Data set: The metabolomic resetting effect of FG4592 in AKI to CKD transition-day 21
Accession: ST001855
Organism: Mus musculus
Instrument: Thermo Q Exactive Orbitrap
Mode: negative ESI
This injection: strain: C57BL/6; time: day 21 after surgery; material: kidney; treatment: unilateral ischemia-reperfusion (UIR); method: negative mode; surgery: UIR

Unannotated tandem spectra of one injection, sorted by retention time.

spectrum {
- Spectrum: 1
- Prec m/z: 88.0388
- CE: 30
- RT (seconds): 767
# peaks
59.012 6
71.012 3
88.039 100
}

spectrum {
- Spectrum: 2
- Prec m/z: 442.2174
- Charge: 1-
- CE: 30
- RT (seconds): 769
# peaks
327.191 100
328.194 12
}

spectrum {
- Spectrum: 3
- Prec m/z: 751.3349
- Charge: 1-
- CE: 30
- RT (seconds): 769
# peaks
199.076 100
227.107 18
273.114 10
}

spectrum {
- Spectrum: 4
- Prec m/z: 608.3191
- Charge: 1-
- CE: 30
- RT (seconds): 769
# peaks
112.984 100
255.233 4
}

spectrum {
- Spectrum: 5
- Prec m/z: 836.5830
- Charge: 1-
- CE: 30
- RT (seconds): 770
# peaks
59.012 7
78.957 9
152.994 14
168.042 6
229.196 17
255.232 5
283.241 64
283.266 14
284.245 6
303.236 4
327.233 100
328.236 10
329.248 5
448.321 20
466.331 51
467.333 7
}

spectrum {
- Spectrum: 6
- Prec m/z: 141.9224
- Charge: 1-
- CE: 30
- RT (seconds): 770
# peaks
99.924 100
100.924 8
109.932 10
141.922 12
}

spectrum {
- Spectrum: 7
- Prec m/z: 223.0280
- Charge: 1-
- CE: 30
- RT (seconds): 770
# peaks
59.012 4
101.023 1
123.900 1
125.898 2
223.028 100
}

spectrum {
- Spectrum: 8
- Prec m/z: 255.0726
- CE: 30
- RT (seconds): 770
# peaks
53.994 22
57.089 22
153.017 49
181.071 27
211.206 100
}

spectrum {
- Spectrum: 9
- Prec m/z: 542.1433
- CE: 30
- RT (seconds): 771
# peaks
61.987 5
224.069 12
225.072 5
255.233 67
256.236 100
257.239 16
481.314 13
}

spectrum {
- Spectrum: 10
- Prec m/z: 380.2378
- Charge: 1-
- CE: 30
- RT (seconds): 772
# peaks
275.151 29
276.154 15
333.229 100
334.231 77
335.229 15
}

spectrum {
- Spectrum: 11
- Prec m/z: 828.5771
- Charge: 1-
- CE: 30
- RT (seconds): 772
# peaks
78.957 7
152.994 11
168.042 11
224.069 8
255.234 19
256.236 11
277.218 73
279.233 100
280.236 14
281.249 70
282.251 6
283.265 27
303.233 16
304.236 20
305.245 7
325.311 13
}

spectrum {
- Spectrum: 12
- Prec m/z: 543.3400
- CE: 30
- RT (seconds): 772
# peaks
61.987 32
78.957 5
152.995 46
224.069 13
225.072 7
226.073 7
255.233 89
256.237 100
257.240 84
258.242 11
482.316 17
483.317 6
}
